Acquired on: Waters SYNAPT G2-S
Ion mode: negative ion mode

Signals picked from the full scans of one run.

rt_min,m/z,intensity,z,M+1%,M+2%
1.99,302.069,8.4e2,-,-,-
1.99,811.108,7.5e2,-,-,-
1.99,301.003,7.4e2,-,-,-
1.99,661.146,6.8e2,-,-,-
1.99,298.141,5.5e2,-,-,-
2.00,306.102,5.7e3,-,-,-
2.00,300.019,5.1e3,-,-,-
2.00,277.002,4.5e3,-,-,-
2.00,244.976,4.3e3,-,-,-
2.00,148.040,3.6e3,-,-,-
2.00,175.097,3.4e3,-,-,-
2.00,429.104,2.2e3,-,-,-
2.00,322.097,2.0e3,-,-,-
2.00,419.193,1.7e3,-,-,-
2.00,234.079,1.4e3,-,-,-
2.00,165.019,1.3e3,-,-,-
2.00,253.050,1.1e3,-,-,-
2.00,128.035,1.1e3,-,-,-
2.00,193.014,1.1e3,-,-,-
2.00,389.147,1.0e3,-,-,-
2.00,429.142,5.6e2,-,-,-
2.00,382.058,4.7e2,-,-,-
2.02,305.034,5.2e3,-,-,-
2.02,337.150,3.8e3,-,-,-
2.02,288.092,3.6e3,-,-,-
2.02,234.974,2.8e3,-,-,-
2.02,343.104,2.6e3,-,-,-
2.02,417.177,2.4e3,-,-,-
2.02,162.023,2.2e3,-,-,-
2.02,200.986,2.1e3,-,-,-
2.02,191.019,2.0e3,-,-,-
2.02,463.089,2.0e3,-,-,-
2.02,233.103,1.9e3,-,-,-
2.02,355.103,1.9e3,-,-,-
2.02,121.029,1.8e3,-,-,-
2.02,348.113,1.3e3,-,-,-
2.02,136.040,1.3e3,-,-,-
2.02,254.014,1.2e3,-,-,-
2.02,209.030,1.1e3,-,-,-
2.02,161.024,9.4e2,-,-,-
2.02,433.172,8.4e2,-,-,-
2.02,715.230,6.7e2,-,-,-
2.05,156.066,5.4e3,-,-,-
2.05,222.077,3.7e3,-,-,-
2.05,313.057,2.9e3,-,-,-
2.05,389.181,2.9e3,-,-,-
2.05,178.984,2.6e3,-,-,-
2.05,252.088,2.5e3,-,-,-
2.05,217.108,1.9e3,-,-,-
2.05,431.157,1.8e3,-,-,-
2.05,338.129,1.8e3,-,-,-
2.05,607.132,1.2e3,-,-,-
2.05,219.124,9.0e2,-,-,-
2.05,403.162,3.7e2,-,-,-
2.07,229.018,4.0e3,-,-,-
2.07,228.088,3.6e3,-,-,-
2.07,457.183,2.5e3,-,-,-
2.07,123.008,2.0e3,-,-,-
2.07,307.086,2.0e3,-,-,-
2.07,209.045,1.8e3,-,-,-
2.07,509.167,1.1e3,-,-,-
2.07,446.080,5.4e2,-,-,-
2.08,149.060,4.3e3,-,-,-
2.08,133.029,4.1e3,-,-,-
2.08,195.066,3.7e3,-,-,-
2.08,290.070,2.7e3,-,-,-
2.08,253.072,2.5e3,-,-,-
2.08,511.056,2.4e3,-,-,-
2.08,256.976,2.2e3,-,-,-
2.08,289.002,2.0e3,-,-,-
2.08,290.035,1.4e3,-,-,-
2.08,295.011,1.4e3,-,-,-
2.08,250.075,6.5e2,-,-,-
2.08,352.145,4.2e2,-,-,-
2.10,525.036,5.6e3,-,-,-
2.10,191.035,3.6e3,-,-,-
2.10,387.131,3.6e3,-,-,-
2.10,291.018,3.3e3,-,-,-
2.10,324.058,2.9e3,-,-,-
2.10,323.081,2.3e3,-,-,-
2.10,200.093,1.3e3,-,-,-
2.10,319.049,9.0e2,-,-,-
2.10,211.061,8.7e2,-,-,-
2.10,289.166,7.4e2,-,-,-
2.10,218.014,3.6e2,-,-,-
2.12,383.099,5.1e3,-,-,-
2.12,411.092,3.0e3,-,-,-
2.12,332.081,2.4e3,-,-,-
2.12,463.089,2.4e3,-,-,-
2.12,258.135,2.3e3,-,-,-
2.12,259.028,2.3e3,-,-,-
2.12,540.119,2.3e3,-,-,-
2.12,131.071,1.9e3,-,-,-
2.12,327.073,1.8e3,-,-,-
2.12,413.146,1.6e3,-,-,-
2.12,244.028,1.5e3,-,-,-
2.12,349.060,8.0e2,-,-,-
2.12,159.031,7.9e2,-,-,-
2.12,302.071,7.1e2,-,-,-
2.12,342.167,4.1e2,-,-,-
2.13,189.113,2.9e3,-,-,-
2.13,277.003,2.4e3,-,-,-
2.13,214.108,1.9e3,-,-,-
2.13,161.044,1.8e3,-,-,-
2.13,137.024,1.5e3,-,-,-
2.13,318.066,9.6e2,-,-,-
2.13,527.048,8.7e2,-,-,-
2.13,187.097,4.8e2,-,-,-
2.13,428.046,4.2e2,-,-,-
2.15,266.994,4.2e3,-,-,-
2.15,594.152,3.7e3,-,-,-
2.15,335.135,3.7e3,1,22,-
2.15,315.019,3.4e3,-,-,-
2.15,609.150,2.9e3,1,40,-
2.15,274.987,2.2e3,-,-,-
2.15,245.495,1.8e3,-,-,-
2.15,123.045,1.8e3,-,-,-
2.15,391.126,1.6e3,-,-,-
2.15,192.981,1.0e3,-,-,-
2.15,201.023,6.5e2,-,-,-
2.17,621.152,5.1e3,-,-,-
2.17,405.214,4.6e3,-,-,-
2.17,220.062,4.0e3,-,-,-
2.17,241.119,3.1e3,-,-,-
2.17,137.060,2.3e3,-,-,-
2.17,445.173,2.3e3,-,-,-
2.17,255.089,2.2e3,-,-,-
2.17,259.119,1.8e3,-,-,-
2.17,317.034,1.7e3,-,-,-
2.17,493.099,1.6e3,-,-,-
2.17,311.072,1.1e3,-,-,-
2.17,637.106,9.9e2,-,-,-
2.17,335.118,7.8e2,-,-,-
2.17,363.130,6.4e2,-,-,-
2.17,369.082,6.2e2,-,-,-
2.19,588.142,5.0e3,-,-,-
2.19,457.183,4.9e3,-,-,-
2.19,181.050,4.4e3,-,-,-
2.19,269.046,4.2e3,-,-,-
2.19,445.079,4.0e3,-,-,-
2.19,178.087,3.7e3,-,-,-
2.19,129.055,3.6e3,-,-,-
2.19,278.107,3.0e3,-,-,-
2.19,385.115,3.0e3,-,-,-
2.19,357.121,2.9e3,-,-,-
2.19,334.097,2.4e3,-,-,-
2.19,333.118,1.9e3,-,-,-
2.19,216.124,1.3e3,-,-,-
2.19,717.183,7.0e2,-,-,-
2.19,199.008,6.6e2,-,-,-
2.19,240.981,6.6e2,-,-,-
2.20,480.005,5.6e3,-,-,-
2.20,348.131,5.3e3,-,-,-
2.20,463.089,4.9e3,-,-,-
2.20,561.141,4.4e3,-,-,-
2.20,403.197,3.9e3,-,-,-
2.20,230.103,3.8e3,-,-,-
2.20,279.000,3.4e3,-,-,-
2.20,378.160,3.0e3,-,-,-
2.20,172.098,2.1e3,-,-,-
2.20,320.119,1.4e3,-,-,-
2.20,244.991,1.4e3,-,-,-
2.20,391.160,1.4e3,-,-,-
2.20,212.384,1.1e3,-,-,-
2.20,628.170,1.0e3,-,-,-
2.20,212.431,9.8e2,-,-,-
2.20,345.155,9.3e2,-,-,-
2.20,304.086,7.7e2,-,-,-
2.20,190.018,7.2e2,-,-,-
2.20,612.102,6.4e2,-,-,-
2.23,485.114,5.2e3,-,-,-
2.23,363.167,4.9e3,1,15,-
2.23,247.028,4.2e3,-,-,-
2.23,336.113,3.4e3,-,-,-
2.23,307.086,3.2e3,-,-,-
2.23,600.141,2.3e3,-,-,-
2.23,188.093,2.1e3,-,-,-
2.23,275.004,1.9e3,-,-,-
2.23,425.013,1.8e3,-,-,-
2.23,116.035,1.3e3,-,-,-
2.23,834.123,6.0e2,-,-,-
2.23,107.050,5.3e2,-,-,-
2.23,466.175,4.7e2,-,-,-
2.23,291.961,4.5e2,-,-,-
2.25,327.109,3.9e3,-,-,-
2.25,462.969,2.9e3,-,-,-
2.25,662.121,2.2e3,-,-,-
2.25,270.008,2.2e3,-,-,-
2.25,636.151,1.9e3,-,-,-
2.25,403.162,1.7e3,-,-,-
2.25,345.119,1.7e3,-,-,-
2.25,279.102,1.5e3,-,-,-
2.25,150.032,1.3e3,-,-,-
2.25,630.186,1.2e3,-,-,-
2.25,647.180,9.4e2,-,-,-
2.25,153.092,5.4e2,-,-,-
2.25,382.017,4.1e2,-,-,-
2.27,377.146,3.1e3,-,-,-
2.27,590.156,2.4e3,-,-,-
2.27,334.133,9.9e2,-,-,-
2.28,379.092,4.8e3,-,-,-
2.28,482.171,1.9e3,-,-,-
2.28,343.103,1.8e3,-,-,-
2.28,379.162,1.7e3,-,-,-
2.28,239.058,1.7e3,-,-,-
2.28,420.182,1.7e3,-,-,-
2.28,566.249,1.3e3,-,-,-
2.28,212.095,1.2e3,-,-,-
2.28,348.111,1.1e3,-,-,-
2.28,369.029,9.5e2,-,-,-
2.30,242.013,5.8e3,-,-,-
2.30,445.079,5.6e3,1,24,-
2.30,254.103,4.9e3,-,-,-
2.30,250.072,3.8e3,-,-,-
2.30,371.136,2.3e3,-,-,-
2.30,162.056,2.2e3,-,-,-
2.30,413.093,1.8e3,-,-,-
2.30,829.258,1.5e3,-,-,-
2.30,352.108,1.1e3,-,-,-
2.30,103.003,1.1e3,-,-,-
2.30,264.091,1.0e3,-,-,-
2.30,489.129,9.0e2,-,-,-
2.30,375.085,9.0e2,-,-,-
2.30,322.159,8.5e2,-,-,-
2.30,157.014,5.2e2,-,-,-
2.30,344.081,3.3e2,-,-,-
2.32,318.102,4.0e3,-,-,-
2.32,167.035,3.6e3,-,-,-
2.32,228.124,2.5e3,-,-,-
2.32,378.160,2.4e3,-,-,-
2.32,527.051,2.3e3,-,-,-
2.32,248.096,1.5e3,-,-,-
2.32,675.104,1.3e3,-,-,-
2.32,242.103,1.1e3,-,-,-
2.32,353.034,8.4e2,-,-,-
2.32,383.042,8.1e2,-,-,-
2.32,150.056,3.7e2,-,-,-
2.33,831.273,5.6e3,1,34,-
2.33,273.092,5.3e3,-,-,-
2.33,417.178,5.3e3,1,21,-
2.33,263.024,3.5e3,-,-,-
2.33,355.139,2.3e3,-,-,-
2.33,595.132,2.0e3,-,-,-
2.33,344.184,1.1e3,-,-,-
2.33,329.088,9.1e2,-,-,-
2.33,260.113,7.2e2,-,-,-
2.33,681.134,7.1e2,-,-,-
2.33,362.126,6.6e2,-,-,-
2.33,429.215,6.4e2,-,-,-
2.35,330.067,5.7e3,-,-,-
2.35,449.110,4.9e3,-,-,-
2.35,461.075,3.7e3,1,18,-
2.35,847.268,3.2e3,-,-,-
2.35,493.173,2.9e3,-,-,-
2.35,153.019,2.8e3,-,-,-
2.35,518.136,2.7e3,-,-,-
2.35,337.151,2.5e3,-,-,-
2.35,376.146,1.9e3,-,-,-
2.35,397.115,1.9e3,-,-,-
2.35,181.014,1.8e3,-,-,-
2.35,297.063,1.7e3,-,-,-
2.35,551.151,1.7e3,-,-,-
2.35,281.102,1.6e3,-,-,-
2.35,369.117,1.6e3,-,-,-
2.35,361.151,1.2e3,-,-,-
2.35,137.024,1.2e3,-,-,-
2.35,304.123,9.2e2,-,-,-
2.35,807.238,8.0e2,-,-,-
2.35,443.194,8.0e2,-,-,-
2.37,290.107,4.7e3,-,-,-
2.37,211.061,2.9e3,-,-,-
2.37,352.144,2.6e3,-,-,-
2.37,147.045,2.4e3,-,-,-
2.37,229.018,2.1e3,-,-,-
2.37,269.066,1.4e3,-,-,-
2.37,375.168,1.4e3,-,-,-
2.37,167.072,1.2e3,-,-,-
2.37,190.050,1.0e3,-,-,-
2.37,227.129,8.8e2,-,-,-
2.37,382.114,4.7e2,-,-,-
2.39,261.044,4.2e3,-,-,-
2.39,247.019,2.8e3,-,-,-
2.39,427.072,2.7e3,-,-,-
2.39,169.087,2.1e3,-,-,-
2.39,308.078,1.9e3,-,-,-
2.39,331.140,1.9e3,-,-,-
2.39,359.135,1.5e3,-,-,-
2.39,230.013,9.9e2,-,-,-
2.39,468.192,7.4e2,-,-,-
2.39,209.083,7.0e2,-,-,-
2.39,596.133,4.6e2,-,-,-
2.41,241.119,2.4e3,-,-,-
2.41,306.102,2.1e3,1,21,-
2.41,272.151,1.7e3,-,-,-
2.41,504.119,1.3e3,-,-,-
2.41,293.116,1.3e3,-,-,-
2.41,337.039,1.3e3,-,-,-
2.41,483.099,1.1e3,-,-,-
2.41,838.152,1.1e3,-,-,-
2.41,228.088,9.4e2,-,-,-
2.41,336.113,9.1e2,-,-,-
2.41,285.135,8.2e2,-,-,-
2.41,274.077,5.6e2,-,-,-
2.41,351.018,4.8e2,-,-,-
2.41,378.144,4.1e2,-,-,-
2.43,259.028,5.4e3,-,-,-
2.43,203.129,3.8e3,-,-,-
2.43,258.135,1.5e3,-,-,-
2.43,391.162,1.3e3,-,-,-
2.43,565.122,1.3e3,1,26,-
2.43,199.097,1.1e3,-,-,-
2.43,629.177,9.9e2,-,-,-
2.43,265.003,7.2e2,-,-,-
2.43,463.088,6.5e2,-,-,-
2.43,369.083,5.6e2,-,-,-
2.43,261.134,5.4e2,-,-,-
2.45,361.115,5.5e3,1,18,-
2.45,279.018,3.2e3,-,-,-
2.45,511.056,2.2e3,1,20,-
2.45,171.103,2.0e3,-,-,-
2.45,495.980,7.7e2,-,-,-
2.45,351.130,6.0e2,-,-,-
2.45,185.083,5.3e2,-,-,-
2.45,233.012,4.8e2,-,-,-
2.45,331.177,4.2e2,-,-,-
2.47,333.156,3.6e3,-,-,-
2.47,480.005,3.4e3,1,20,12
2.47,446.995,3.2e3,1,24,-
2.47,276.092,3.1e3,-,-,-
2.47,266.995,2.7e3,-,-,-
2.47,212.093,2.6e3,-,-,-
2.47,177.056,1.5e3,-,-,-
2.47,651.123,1.4e3,-,-,-
2.47,346.132,1.0e3,-,-,-
2.47,462.968,8.3e2,-,-,-
2.47,223.062,6.8e2,-,-,-
2.47,364.964,6.7e2,-,-,-
2.47,627.143,5.1e2,-,-,-
2.48,257.013,2.0e3,-,-,-
2.48,242.103,1.5e3,-,-,-
2.48,403.126,1.5e3,-,-,-
2.48,220.000,1.5e3,-,-,-
2.48,537.200,1.5e3,1,37,-
2.48,389.146,1.4e3,-,-,-
2.48,243.032,1.2e3,-,-,-
2.48,331.953,1.2e3,-,-,-
2.48,614.194,1.1e3,-,-,-
2.48,513.016,9.5e2,-,-,-
2.48,323.026,8.9e2,-,-,-
2.48,188.039,5.2e2,-,-,-
2.48,259.061,4.6e2,-,-,-
2.48,390.124,4.1e2,-,-,-
2.48,196.007,3.3e2,-,-,-
2.50,170.082,4.3e3,-,-,-
2.50,157.087,4.1e3,-,-,-
2.50,308.118,3.5e3,1,10,-
2.50,405.214,3.4e3,-,-,-
2.50,228.124,1.8e3,-,-,-
2.50,457.183,1.8e3,-,-,-
2.50,512.089,1.4e3,-,-,-
2.50,429.212,1.1e3,-,-,-
2.50,534.070,6.0e2,-,-,-
2.52,113.024,5.7e3,-,-,-
2.52,222.077,4.9e3,-,-,-
2.52,193.035,4.6e3,-,-,-
2.52,456.158,3.5e3,-,-,-
2.52,666.092,2.9e3,1,32,-
2.52,367.014,2.5e3,1,20,-
2.52,252.088,2.3e3,-,-,-
2.52,260.060,2.2e3,-,-,-
2.52,371.099,1.3e3,-,-,-
2.52,354.159,1.1e3,-,-,-
2.52,149.024,1.1e3,-,-,-
2.52,535.108,8.3e2,-,-,-
2.52,537.164,6.4e2,-,-,-
2.52,350.129,4.3e2,-,-,-
2.52,291.001,3.3e2,-,-,-
2.53,239.093,4.7e3,-,-,-
2.53,529.067,4.4e3,-,-,-
2.53,131.071,3.7e3,-,-,-
2.53,885.188,2.8e3,-,-,-
2.53,371.135,2.6e3,-,-,-
2.53,195.103,2.0e3,-,-,-
2.53,244.119,2.0e3,-,-,-
2.53,139.040,1.6e3,-,-,-
2.53,551.050,1.4e3,-,-,-
2.53,331.105,1.0e3,-,-,-
2.53,836.300,6.2e2,-,-,-
2.53,499.090,4.6e2,-,-,-
2.53,405.179,3.5e2,-,-,-
2.55,201.113,3.4e3,-,-,-
2.55,318.102,1.9e3,-,-,-
2.55,155.107,9.1e2,-,-,-
2.55,301.176,5.9e2,-,-,-
2.55,289.165,5.9e2,-,-,-
2.55,662.126,4.3e2,-,-,-
2.55,247.997,3.4e2,-,-,-
2.57,124.040,3.9e3,-,-,-
2.57,287.056,2.1e3,-,-,-
2.57,334.134,1.7e3,-,-,-
